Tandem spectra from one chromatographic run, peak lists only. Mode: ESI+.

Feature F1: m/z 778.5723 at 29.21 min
#1 107.076;3
#2 112.081;2
#3 117.095;2
#4 121.061;3
#5 122.070;2
#6 133.079;3
#7 136.079;3
#8 261.218;4
#9 279.152;2
#10 289.236;3
#11 291.231;7
#12 293.172;3
#13 297.169;3
#14 306.253;3
#15 311.255;6
#16 313.193;3
#17 316.130;3
#18 330.237;2
#19 335.245;3
#20 336.248;2
#21 355.280;3
#22 443.261;5
#23 465.338;2
#24 569.419;9
#25 570.395;6
#26 571.391;4
#27 588.432;2
#28 606.555;2
#29 627.451;3
#30 628.446;3
#31 645.489;2
#32 743.565;2
#33 761.536;4
#34 762.546;9
#35 776.964;2
#36 778.565;100

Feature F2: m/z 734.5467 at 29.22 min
#1 101.068;97
#2 117.083;19
#3 119.082;20
#4 121.089;34
#5 147.080;22
#6 291.230;78
#7 292.230;26
#8 294.707;18
#9 305.244;46
#10 305.328;23
#11 317.253;37
#12 357.149;39
#13 358.152;20
#14 399.234;52
#15 403.280;21
#16 424.336;49
#17 425.946;18
#18 427.245;19
#19 502.394;19
#20 509.383;18
#21 525.374;100
#22 526.387;40
#23 543.389;27
#24 583.416;61
#25 599.419;18
#26 659.443;18
#27 691.310;31
#28 715.510;20
#29 717.522;71
#30 717.729;21
#31 718.519;62
#32 719.539;29
#33 720.503;18
#34 731.567;34
#35 732.541;94
#36 732.823;37

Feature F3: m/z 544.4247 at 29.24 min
#1 91.049;7
#2 105.068;14
#3 107.075;5
#4 117.086;5
#5 118.076;5
#6 119.073;11
#7 121.064;14
#8 133.086;14
#9 261.227;9
#10 267.157;7
#11 285.175;5
#12 287.228;10
#13 291.230;36
#14 292.055;7
#15 292.236;6
#16 293.173;15
#17 301.251;13
#18 305.245;98
#19 306.249;20
#20 311.185;73
#21 312.193;14
#22 325.196;15
#23 331.263;7
#24 335.259;35
#25 336.271;7
#26 345.275;27
#27 349.269;10
#28 387.235;9
#29 393.296;7
#30 451.342;18
#31 452.339;6
#32 469.350;7
#33 527.390;100
#34 528.393;23
#35 542.560;39
#36 544.420;14

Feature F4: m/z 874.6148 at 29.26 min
#1 101.058;89
#2 102.058;42
#3 117.086;36
#4 291.215;20
#5 331.209;28
#6 357.141;100
#7 377.328;20
#8 393.270;28
#9 396.409;21
#10 406.202;24
#11 407.017;20
#12 411.366;21
#13 415.239;47
#14 417.079;23
#15 421.449;28
#16 428.246;38
#17 433.273;22
#18 442.117;23
#19 455.334;21
#20 467.321;28
#21 484.391;20
#22 491.090;33
#23 510.340;31
#24 543.150;50
#25 552.141;24
#26 604.160;22
#27 604.427;25
#28 605.558;36
#29 606.531;20
#30 678.490;22
#31 693.285;20
#32 740.370;28
#33 805.612;21
#34 841.496;28
#35 845.746;24
#36 874.620;49

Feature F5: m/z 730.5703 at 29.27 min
#1 107.088;4
#2 253.175;5
#3 273.235;5
#4 291.228;9
#5 295.216;6
#6 317.268;5
#7 323.234;5
#8 325.218;5
#9 349.287;4
#10 357.148;7
#11 399.199;5
#12 405.319;10
#13 423.330;30
#14 459.240;5
#15 463.349;9
#16 483.376;7
#17 485.348;5
#18 496.344;14
#19 497.340;26
#20 498.337;8
#21 501.398;18
#22 525.374;14
#23 579.455;5
#24 583.412;8
#25 589.524;5
#26 591.528;6
#27 592.502;4
#28 593.410;7
#29 711.542;4
#30 713.548;19
#31 714.552;7
#32 717.499;11
#33 727.526;29
#34 728.535;30
#35 728.825;6
#36 730.565;100

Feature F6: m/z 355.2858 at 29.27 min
#1 94.060;74
#2 107.089;55
#3 109.102;73
#4 121.109;75
#5 159.011;51
#6 272.143;69
#7 278.296;53
#8 280.173;74
#9 285.820;42
#10 295.301;56
#11 296.323;55
#12 297.218;58
#13 301.291;51
#14 304.751;70
#15 305.170;33
#16 309.329;100
#17 311.194;62
#18 315.167;51
#19 319.292;67
#20 319.884;27
#21 324.320;55
#22 335.248;48
#23 337.403;52
#24 351.674;36
#25 353.246;80
#26 353.436;41

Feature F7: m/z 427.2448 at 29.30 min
#1 91.051;3
#2 97.061;2
#3 123.040;2
#4 301.142;45
#5 302.145;13
#6 305.251;2
#7 315.111;3
#8 319.356;2
#9 327.140;2
#10 342.175;5
#11 355.268;2
#12 356.236;2
#13 369.150;2
#14 373.311;2
#15 374.388;2
#16 377.297;2
#17 391.341;3
#18 395.336;2
#19 408.265;2
#20 409.301;2
#21 409.381;2
#22 425.232;10
#23 427.241;100

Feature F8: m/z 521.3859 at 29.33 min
#1 95.087;7
#2 98.094;7
#3 121.065;7
#4 133.094;7
#5 176.116;7
#6 267.194;7
#7 270.075;57
#8 270.289;7
#9 271.087;13
#10 282.079;7
#11 283.253;12
#12 285.271;14
#13 288.083;100
#14 289.093;11
#15 295.225;8
#16 300.086;9
#17 307.249;8
#18 311.240;9
#19 312.127;9
#20 313.201;9
#21 327.233;7
#22 330.139;24
#23 357.165;10
#24 358.160;8
#25 374.124;8
#26 379.344;7
#27 386.118;10
#28 404.127;29
#29 405.123;9
#30 447.165;7
#31 485.295;7
#32 487.370;13
#33 503.317;7
#34 503.444;7
#35 518.347;22
#36 519.336;79

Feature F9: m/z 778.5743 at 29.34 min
#1 105.068;2
#2 107.083;2
#3 117.093;1
#4 119.068;1
#5 121.067;3
#6 147.075;1
#7 261.219;3
#8 291.230;6
#9 297.179;2
#10 299.175;1
#11 300.191;1
#12 305.250;1
#13 306.260;1
#14 307.258;2
#15 323.183;2
#16 331.264;1
#17 335.259;4
#18 336.263;1
#19 443.266;4
#20 444.293;1
#21 463.346;1
#22 464.338;1
#23 465.343;1
#24 483.352;1
#25 529.374;1
#26 569.400;15
#27 570.400;11
#28 571.421;2
#29 627.437;5
#30 628.432;3
#31 692.301;1
#32 734.585;1
#33 761.537;12
#34 762.542;9
#35 763.536;4
#36 778.565;100

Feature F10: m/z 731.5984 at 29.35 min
#1 107.083;6
#2 119.080;4
#3 128.102;13
#4 145.137;16
#5 261.220;8
#6 291.235;4
#7 321.253;17
#8 339.268;13
#9 399.232;5
#10 424.347;4
#11 442.384;4
#12 463.354;6
#13 483.392;98
#14 484.395;36
#15 485.394;7
#16 486.382;6
#17 501.403;100
#18 502.403;34
#19 503.403;8
#20 519.410;44
#21 520.415;22
#22 525.379;14
#23 583.413;12
#24 695.575;11
#25 696.563;5
#26 713.577;71
#27 714.581;29
#28 715.573;9
#29 717.504;22

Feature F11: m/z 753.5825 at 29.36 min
#1 523.385;100
#2 524.388;37
#3 525.394;5
#4 753.573;86

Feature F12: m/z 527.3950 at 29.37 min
#1 95.085;33
#2 107.048;35
#3 109.098;64
#4 121.067;32
#5 126.047;29
#6 130.039;74
#7 276.047;31
#8 284.177;63
#9 291.222;64
#10 298.296;39
#11 300.261;29
#12 311.202;34
#13 312.186;44
#14 327.202;93
#15 328.214;39
#16 329.202;33
#17 332.176;37
#18 355.334;31
#19 357.133;94
#20 358.147;100
#21 363.302;48
#22 364.823;31
#23 413.329;31
#24 431.334;31
#25 437.310;84
#26 443.316;30
#27 464.043;31
#28 465.355;29
#29 488.292;43
#30 502.437;29
#31 508.488;32
#32 509.410;71
#33 524.540;54
#34 525.365;39
#35 525.526;46
#36 527.398;65

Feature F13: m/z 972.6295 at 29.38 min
#1 107.078;10
#2 288.210;11
#3 291.229;33
#4 292.234;13
#5 293.242;10
#6 317.095;12
#7 327.208;10
#8 335.170;15
#9 340.119;14
#10 357.129;25
#11 358.118;10
#12 373.118;12
#13 383.360;11
#14 426.179;10
#15 434.847;19
#16 440.368;10
#17 453.337;12
#18 466.322;13
#19 475.186;13
#20 491.296;11
#21 511.438;10
#22 551.485;10
#23 556.768;12
#24 570.301;11
#25 634.953;10
#26 666.961;13
#27 683.980;11
#28 691.278;12
#29 734.430;10
#30 824.534;12
#31 859.295;13
#32 864.519;10
#33 897.483;17
#34 956.592;13
#35 957.695;18
#36 972.624;100

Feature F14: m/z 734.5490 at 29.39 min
#1 121.064;10
#2 145.137;15
#3 149.099;7
#4 261.218;7
#5 287.229;6
#6 291.222;31
#7 297.203;6
#8 305.242;7
#9 307.262;11
#10 313.199;9
#11 349.272;13
#12 399.233;14
#13 442.384;6
#14 443.262;15
#15 483.395;69
#16 484.400;36
#17 501.399;61
#18 502.411;38
#19 503.409;12
#20 519.416;21
#21 520.419;21
#22 525.374;61
#23 526.381;19
#24 583.418;32
#25 599.418;11
#26 641.472;6
#27 659.453;7
#28 713.581;26
#29 714.579;39
#30 715.574;17
#31 717.511;55
#32 718.520;25
#33 731.587;58
#34 731.801;7
#35 732.581;100
#36 732.831;8

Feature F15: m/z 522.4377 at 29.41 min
#1 93.070;7
#2 101.063;8
#3 105.066;13
#4 107.079;8
#5 117.085;12
#6 145.120;83
#7 146.114;14
#8 176.132;7
#9 270.076;82
#10 271.076;18
#11 288.086;100
#12 289.093;14
#13 289.225;19
#14 299.339;10
#15 300.081;22
#16 301.097;7
#17 309.181;12
#18 323.254;7
#19 327.198;14
#20 330.131;21
#21 331.128;10
#22 344.065;15
#23 353.210;9
#24 357.148;15
#25 388.130;7
#26 404.124;43
#27 415.309;11
#28 443.380;7
#29 489.311;12
#30 505.402;31
#31 507.269;7
#32 519.155;7
#33 519.425;12
#34 520.188;91
#35 520.337;29
#36 520.469;20

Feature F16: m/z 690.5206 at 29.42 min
#1 107.086;20
#2 133.089;11
#3 147.075;12
#4 269.169;15
#5 273.229;14
#6 280.178;11
#7 291.230;22
#8 299.717;14
#9 305.246;27
#10 313.197;14
#11 331.264;19
#12 335.168;30
#13 335.251;40
#14 337.197;23
#15 349.263;18
#16 355.210;27
#17 357.146;100
#18 358.153;13
#19 359.151;16
#20 398.172;38
#21 415.283;18
#22 429.327;14
#23 481.351;56
#24 482.349;16
#25 488.297;15
#26 539.388;42
#27 539.545;11
#28 540.396;28
#29 551.490;16
#30 557.397;12
#31 598.406;11
#32 615.436;15
#33 671.484;26
#34 673.485;72
#35 674.484;18
#36 688.523;23

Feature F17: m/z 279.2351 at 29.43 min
#1 92.053;46
#2 95.075;58
#3 121.033;100
#4 149.017;42
#5 153.947;28
#6 265.240;16

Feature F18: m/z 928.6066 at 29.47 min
#1 111.117;62
#2 117.078;83
#3 169.197;78
#4 271.737;56
#5 292.210;56
#6 311.325;59
#7 336.201;56
#8 357.154;49
#9 373.109;67
#10 393.298;51
#11 395.365;63
#12 399.390;56
#13 412.189;59
#14 415.247;81
#15 423.285;68
#16 465.343;100
#17 484.232;56
#18 518.382;56
#19 525.368;56
#20 535.345;62
#21 590.395;56
#22 594.238;76
#23 598.327;48
#24 600.328;54
#25 615.324;62
#26 672.017;67
#27 682.188;52
#28 691.299;81
#29 719.299;70
#30 732.548;65
#31 738.729;59
#32 750.510;70
#33 760.293;52
#34 796.223;60
#35 914.758;56
#36 915.736;60

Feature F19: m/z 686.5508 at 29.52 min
#1 273.242;15
#2 305.258;8
#3 317.282;5
#4 335.155;10
#5 335.249;8
#6 355.212;9
#7 357.146;100
#8 358.149;33
#9 359.144;7
#10 361.280;5
#11 379.308;19
#12 398.174;20
#13 419.338;10
#14 481.355;9
#15 499.347;4
#16 539.394;12
#17 597.431;4
#18 669.513;9
#19 670.509;9
#20 673.481;15
#21 684.516;7

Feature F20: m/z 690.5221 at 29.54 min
#1 119.082;4
#2 121.062;3
#3 261.225;5
#4 269.176;6
#5 287.244;2
#6 291.229;3
#7 293.183;2
#8 305.252;12
#9 306.245;4
#10 307.259;8
#11 313.197;8
#12 335.168;8
#13 335.248;6
#14 336.171;3
#15 337.201;6
#16 349.271;2
#17 355.208;11
#18 356.219;4
#19 357.149;17
#20 358.152;7
#21 359.149;6
#22 399.234;11
#23 481.349;18
#24 482.351;4
#25 499.364;3
#26 527.390;4
#27 539.396;20
#28 540.391;6
#29 551.502;5
#30 557.396;3
#31 673.487;29
#32 674.493;11
#33 675.486;3
#34 687.508;2
#35 688.532;7
#36 690.514;100

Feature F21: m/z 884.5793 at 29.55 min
#1 89.054;55
#2 99.072;49
#3 103.075;61
#4 278.186;44
#5 327.330;39
#6 357.170;100
#7 383.330;38
#8 398.241;54
#9 400.408;44
#10 401.165;41
#11 401.325;51
#12 412.154;60
#13 412.360;46
#14 417.299;56
#15 421.200;48
#16 421.781;66
#17 425.310;38
#18 429.244;61
#19 436.316;58
#20 438.295;39
#21 445.341;40
#22 446.242;60
#23 449.305;50
#24 473.241;40
#25 477.347;75
#26 478.122;46
#27 549.768;43
#28 573.589;44
#29 577.208;44
#30 579.504;51
#31 594.514;52
#32 709.519;38
#33 730.507;41
#34 792.770;41
#35 868.526;65
#36 870.555;41

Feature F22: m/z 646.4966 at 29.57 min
#1 121.064;13
#2 130.043;14
#3 261.234;13
#4 269.167;16
#5 291.234;57
#6 293.237;13
#7 303.235;19
#8 305.237;15
#9 307.203;15
#10 311.186;81
#11 331.261;16
#12 332.262;24
#13 335.168;100
#14 336.169;22
#15 337.196;24
#16 345.258;15
#17 349.263;29
#18 355.206;45
#19 356.218;21
#20 373.121;10
#21 373.233;15
#22 376.191;50
#23 377.192;17
#24 399.244;11
#25 437.323;29
#26 438.330;19
#27 459.282;19
#28 477.353;12
#29 491.314;11
#30 495.357;66
#31 496.365;30
#32 553.412;11
#33 571.422;12
#34 629.464;81
#35 630.469;32
#36 644.478;25

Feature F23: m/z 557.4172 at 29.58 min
#1 101.068;6
#2 107.045;7
#3 109.100;6
#4 133.080;10
#5 154.092;8
#6 273.145;20
#7 274.146;7
#8 291.163;6
#9 291.227;6
#10 293.257;9
#11 301.265;12
#12 305.236;6
#13 311.291;7
#14 339.263;6
#15 349.153;5
#16 357.278;45
#17 358.270;14
#18 371.216;8
#19 401.213;8
#20 411.331;10
#21 412.350;15
#22 413.340;10
#23 423.310;23
#24 424.306;10
#25 441.318;6
#26 498.995;6
#27 522.368;6
#28 523.392;5
#29 529.416;7
#30 530.419;9
#31 539.405;100
#32 540.401;16
#33 541.392;8
#34 554.421;12
#35 554.555;6
#36 555.412;11

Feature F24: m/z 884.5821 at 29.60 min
#1 91.052;54
#2 92.050;61
#3 141.177;69
#4 164.080;63
#5 290.260;46
#6 296.152;58
#7 302.182;51
#8 309.276;56
#9 311.299;59
#10 339.155;52
#11 357.150;100
#12 369.419;99
#13 375.062;62
#14 395.354;54
#15 407.289;68
#16 407.418;61
#17 410.105;58
#18 420.246;59
#19 450.374;73
#20 468.282;49
#21 479.324;48
#22 493.343;48
#23 541.421;68
#24 558.246;48
#25 585.324;46
#26 591.521;75
#27 615.425;90
#28 625.215;54
#29 651.342;49
#30 728.788;55
#31 750.411;56
#32 840.814;83
#33 853.672;49
#34 864.270;51
#35 864.833;89
#36 869.389;46

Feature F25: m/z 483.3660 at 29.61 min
#1 107.082;5
#2 270.326;5
#3 357.146;11
#4 480.550;68
#5 481.342;7
#6 481.551;100

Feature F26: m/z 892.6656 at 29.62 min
#1 123.073;28
#2 270.032;48
#3 271.031;29
#4 291.228;29
#5 326.161;39
#6 349.255;20
#7 352.208;19
#8 357.152;100
#9 369.367;29
#10 375.124;26
#11 389.111;30
#12 398.176;37
#13 415.790;19
#14 423.312;29
#15 430.913;28
#16 469.227;25
#17 479.330;20
#18 488.343;21
#19 489.522;22
#20 516.476;26
#21 523.360;24
#22 529.311;20
#23 579.524;23
#24 583.274;23
#25 616.714;19
#26 622.328;21
#27 648.472;24
#28 669.341;18
#29 686.086;18
#30 691.292;22
#31 707.247;22
#32 766.447;26
#33 777.058;19
#34 863.433;22
#35 876.616;47
#36 877.747;23

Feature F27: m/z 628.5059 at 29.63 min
#1 105.073;9
#2 119.083;6
#3 121.061;9
#4 135.077;12
#5 269.165;7
#6 269.242;7
#7 283.268;6
#8 291.227;9
#9 309.192;6
#10 311.180;5
#11 327.204;5
#12 335.254;14
#13 353.322;5
#14 355.212;62
#15 357.140;29
#16 358.153;6
#17 358.260;5
#18 371.216;10
#19 395.221;5
#20 399.235;8
#21 413.248;9
#22 415.253;100
#23 416.253;21
#24 417.241;8
#25 423.313;9
#26 429.378;7
#27 430.369;6
#28 447.393;5
#29 481.353;28
#30 489.329;6
#31 493.114;9
#32 539.400;5
#33 576.406;5
#34 611.458;5
#35 615.451;40
#36 626.552;16

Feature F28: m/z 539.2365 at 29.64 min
#1 270.320;1
#2 327.196;1
#3 357.145;2
#4 374.150;2
#5 389.168;3
#6 390.185;1
#7 393.135;3
#8 405.141;2
#9 406.143;2
#10 418.154;2
#11 431.139;3
#12 432.138;3
#13 437.126;1
#14 463.193;1
#15 465.193;3
#16 466.207;1
#17 495.171;3
#18 509.186;10
#19 510.190;27
#20 511.193;13
#21 512.204;3
#22 536.566;2
#23 537.409;4
#24 539.232;100

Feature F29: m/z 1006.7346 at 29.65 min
#1 100.997;10
#2 101.056;100
#3 102.059;11
#4 107.090;12
#5 115.071;25
#6 117.083;20
#7 141.111;10
#8 162.895;10
#9 283.171;10
#10 295.683;10
#11 323.232;10
#12 333.234;10
#13 349.255;19
#14 351.215;14
#15 357.136;14
#16 359.144;14
#17 368.360;10
#18 373.240;12
#19 391.373;11
#20 436.315;9
#21 465.345;18
#22 467.326;20
#23 485.267;10
#24 502.346;11
#25 535.363;10
#26 566.409;10
#27 591.516;18
#28 615.366;10
#29 662.567;10
#30 684.052;10
#31 692.524;9
#32 694.306;11
#33 860.300;11
#34 895.526;9
#35 990.722;26
#36 1003.134;11

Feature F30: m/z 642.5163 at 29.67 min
#1 101.064;9
#2 135.075;8
#3 273.238;16
#4 291.226;8
#5 305.242;10
#6 311.186;35
#7 317.269;16
#8 335.275;22
#9 337.707;7
#10 345.265;7
#11 349.273;12
#12 355.212;18
#13 369.223;10
#14 375.314;39
#15 376.314;10
#16 393.318;8
#17 395.291;11
#18 413.300;81
#19 414.297;34
#20 437.329;8
#21 459.290;10
#22 463.355;7
#23 495.369;27
#24 553.397;7
#25 601.443;10
#26 605.515;7
#27 607.478;7
#28 623.489;7
#29 624.518;8
#30 625.484;32
#31 626.478;13
#32 627.493;21
#33 629.461;35
#34 639.432;12
#35 640.550;15
#36 642.511;100

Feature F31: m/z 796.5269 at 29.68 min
#1 111.078;4
#2 135.128;6
#3 163.074;13
#4 291.226;11
#5 319.747;7
#6 321.243;5
#7 337.292;5
#8 339.269;5
#9 343.225;8
#10 345.095;6
#11 345.193;5
#12 357.184;6
#13 358.152;5
#14 361.273;5
#15 378.248;5
#16 398.164;8
#17 433.306;5
#18 458.071;5
#19 463.090;6
#20 483.362;5
#21 485.422;5
#22 489.344;7
#23 502.245;7
#24 507.370;6
#25 541.377;7
#26 605.719;7
#27 606.557;10
#28 607.565;9
#29 608.610;7
#30 615.415;8
#31 634.415;5
#32 664.769;5
#33 779.481;7
#34 781.279;6
#35 788.992;6
#36 796.525;100

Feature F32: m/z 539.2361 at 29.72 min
#1 292.053;2
#2 327.198;3
#3 373.144;2
#4 389.161;4
#5 393.137;3
#6 405.134;4
#7 406.136;2
#8 431.134;3
#9 433.154;1
#10 437.123;4
#11 465.192;3
#12 495.166;3
#13 509.184;13
#14 510.190;34
#15 511.189;12
#16 512.196;2
#17 523.201;2
#18 536.576;7
#19 537.440;3
#20 537.578;6
#21 539.230;100

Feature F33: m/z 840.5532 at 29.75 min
#1 91.045;6
#2 117.066;7
#3 120.089;2
#4 121.080;3
#5 123.112;3
#6 163.075;9
#7 277.168;2
#8 279.168;2
#9 291.236;9
#10 292.238;5
#11 295.159;2
#12 296.287;2
#13 312.308;2
#14 327.221;3
#15 357.144;6
#16 369.363;3
#17 421.363;3
#18 423.348;4
#19 424.313;3
#20 425.273;4
#21 427.273;2
#22 456.982;2
#23 491.262;2
#24 503.856;2
#25 526.268;2
#26 595.334;2
#27 621.444;3
#28 662.609;4
#29 677.625;2
#30 680.612;15
#31 681.219;3
#32 681.609;6
#33 817.650;2
#34 824.498;4
#35 837.568;2
#36 840.542;100

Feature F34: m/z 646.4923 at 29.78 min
#1 121.066;7
#2 261.214;4
#3 269.175;5
#4 287.231;6
#5 291.229;29
#6 293.177;5
#7 305.235;4
#8 311.186;41
#9 312.188;7
#10 331.258;15
#11 335.166;18
#12 336.166;5
#13 337.203;8
#14 345.272;7
#15 349.273;23
#16 350.267;8
#17 355.212;24
#18 356.216;5
#19 376.182;7
#20 385.278;4
#21 413.302;21
#22 414.308;11
#23 415.315;6
#24 437.318;26
#25 438.322;8
#26 455.329;5
#27 495.364;48
#28 496.362;11
#29 513.381;8
#30 611.445;7
#31 629.451;47
#32 630.464;19
#33 631.449;5
#34 643.482;5
#35 644.507;8
#36 646.486;100

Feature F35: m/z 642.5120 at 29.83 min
#1 97.063;8
#2 105.063;7
#3 110.075;7
#4 119.072;8
#5 269.168;8
#6 273.239;23
#7 285.276;15
#8 291.225;25
#9 293.174;7
#10 295.168;9
#11 305.237;16
#12 311.181;32
#13 317.278;14
#14 329.307;13
#15 331.259;12
#16 335.274;21
#17 336.296;6
#18 337.204;7
#19 349.267;19
#20 355.216;23
#21 375.308;37
#22 376.315;8
#23 393.317;7
#24 413.306;100
#25 414.312;23
#26 415.316;8
#27 433.345;8
#28 437.318;9
#29 455.320;7
#30 495.359;49
#31 513.384;8
#32 625.472;44
#33 626.475;27
#34 627.467;8
#35 629.458;40
#36 640.356;6

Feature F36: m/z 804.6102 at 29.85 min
#1 111.121;2
#2 127.146;2
#3 133.079;2
#4 169.081;2
#5 309.186;3
#6 329.305;5
#7 330.297;4
#8 341.335;4
#9 353.211;2
#10 355.209;2
#11 357.142;3
#12 359.354;2
#13 371.219;1
#14 397.266;2
#15 413.244;1
#16 433.305;1
#17 436.350;2
#18 440.865;1
#19 442.277;2
#20 445.329;2
#21 471.311;2
#22 481.417;1
#23 568.447;1
#24 575.368;2
#25 591.363;3
#26 594.365;2
#27 650.373;2
#28 669.401;1
#29 742.216;2
#30 787.571;16
#31 788.578;22
#32 789.583;6
#33 790.578;2
#34 800.966;2
#35 801.448;2
#36 804.600;100

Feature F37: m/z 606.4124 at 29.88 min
#1 281.047;7
#2 283.033;5
#3 285.008;7
#4 299.061;18
#5 307.261;9
#6 355.067;100
#7 356.292;6
#8 357.153;4
#9 371.096;7
#10 415.026;6
#11 418.984;5
#12 489.040;8
#13 577.107;8
#14 603.431;6
#15 604.404;5
#16 606.406;70

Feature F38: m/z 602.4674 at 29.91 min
#1 105.068;6
#2 107.069;8
#3 117.087;7
#4 121.061;9
#5 261.218;9
#6 269.173;7
#7 291.223;13
#8 293.174;23
#9 301.258;9
#10 305.245;94
#11 306.246;15
#12 311.186;100
#13 312.190;33
#14 325.193;13
#15 329.181;9
#16 335.253;19
#17 336.258;7
#18 339.263;7
#19 345.280;26
#20 346.282;26
#21 349.266;10
#22 356.295;33
#23 357.153;16
#24 369.226;10
#25 451.339;42
#26 452.346;33
#27 469.350;9
#28 509.375;9
#29 529.392;9
#30 566.413;15
#31 582.437;7
#32 584.450;6
#33 585.434;89
#34 586.438;35
#35 599.448;11
#36 600.461;16

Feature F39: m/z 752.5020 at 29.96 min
#1 91.050;4
#2 105.074;1
#3 117.072;1
#4 119.089;1
#5 121.065;2
#6 133.084;1
#7 163.078;5
#8 164.079;1
#9 291.232;2
#10 295.164;1
#11 335.254;1
#12 565.518;1
#13 609.325;1
#14 618.417;1
#15 735.464;2
#16 736.455;1
#17 749.352;1
#18 750.545;1
#19 752.492;100

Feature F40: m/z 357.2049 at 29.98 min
#1 94.067;11
#2 116.050;10
#3 152.151;9
#4 156.088;10
#5 163.099;16
#6 249.297;8
#7 263.207;7
#8 270.016;12
#9 270.101;6
#10 286.124;10
#11 289.169;9
#12 310.309;18
#13 314.225;10
#14 322.296;29
#15 325.318;10
#16 328.196;7
#17 338.349;11
#18 339.202;7
#19 339.313;15
#20 340.254;9
#21 341.251;11
#22 342.221;12
#23 345.063;7
#24 355.267;100

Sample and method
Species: Streptomyces
Instrument: GCT
Study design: Streptomyces isolates were obtained from marine sponges around an island and profiled by mass spectrometry. The runs are four different isolates without replicates or a designed comparison.
This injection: setting: marine sponge-associated; material: bacterial culture isolated from marine sponge
Title: Streptomyces from around Sabang island
Tags: Marine Bacteria, Streptomyces
